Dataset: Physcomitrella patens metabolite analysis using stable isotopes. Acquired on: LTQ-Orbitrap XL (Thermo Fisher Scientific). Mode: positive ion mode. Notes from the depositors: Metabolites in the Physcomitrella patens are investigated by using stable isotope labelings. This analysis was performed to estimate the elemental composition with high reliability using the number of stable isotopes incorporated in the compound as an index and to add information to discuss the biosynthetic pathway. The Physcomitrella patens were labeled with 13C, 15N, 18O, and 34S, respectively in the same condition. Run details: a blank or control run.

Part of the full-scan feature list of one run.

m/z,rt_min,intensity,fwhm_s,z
241.074,35.65,3.0e4,17,-
335.012,35.65,1.5e4,22,-
248.059,35.65,1.3e4,17,-
348.325,35.65,9.0e3,12,-
225.043,35.65,8.6e3,17,-
391.251,35.65,5.1e3,77,-
242.073,35.65,4.5e3,14,-
188.625,35.65,3.3e3,126,-
265.252,35.65,3.1e3,32,-
188.618,35.65,3.1e3,75,-
330.290,35.65,3.0e3,34,-
316.284,35.69,2.3e4,14,-
223.067,35.69,1.8e4,14,-
223.069,35.69,7.7e3,24,-
698.299,35.69,5.9e3,22,-
207.029,35.69,4.9e3,42,-
306.058,35.69,3.5e3,14,-
474.306,35.69,3.3e3,85,-
390.267,35.73,2.2e4,230,-
462.270,35.73,5.5e3,33,-
207.032,35.73,4.2e3,17,-
420.295,35.73,3.7e3,157,-
422.257,35.73,3.2e3,63,-
534.327,35.73,3.2e3,88,-
188.639,35.73,2.9e3,47,-
393.291,35.73,2.9e3,15,-
190.996,35.77,8.7e3,20,-
223.118,35.77,3.9e3,305,-
341.196,35.77,3.3e3,17,-
671.464,35.77,2.9e3,38,-
418.298,35.82,2.0e4,302,-
271.652,35.82,8.3e3,42,-
356.233,35.82,7.0e3,328,-
344.243,35.82,6.1e3,472,-
296.230,35.82,4.9e3,113,-
274.201,35.86,4.2e3,22,-
404.228,35.86,4.2e3,179,-
179.064,35.86,3.1e3,43,-
281.247,35.99,1.9e4,389,-
439.353,35.99,1.3e4,13,-
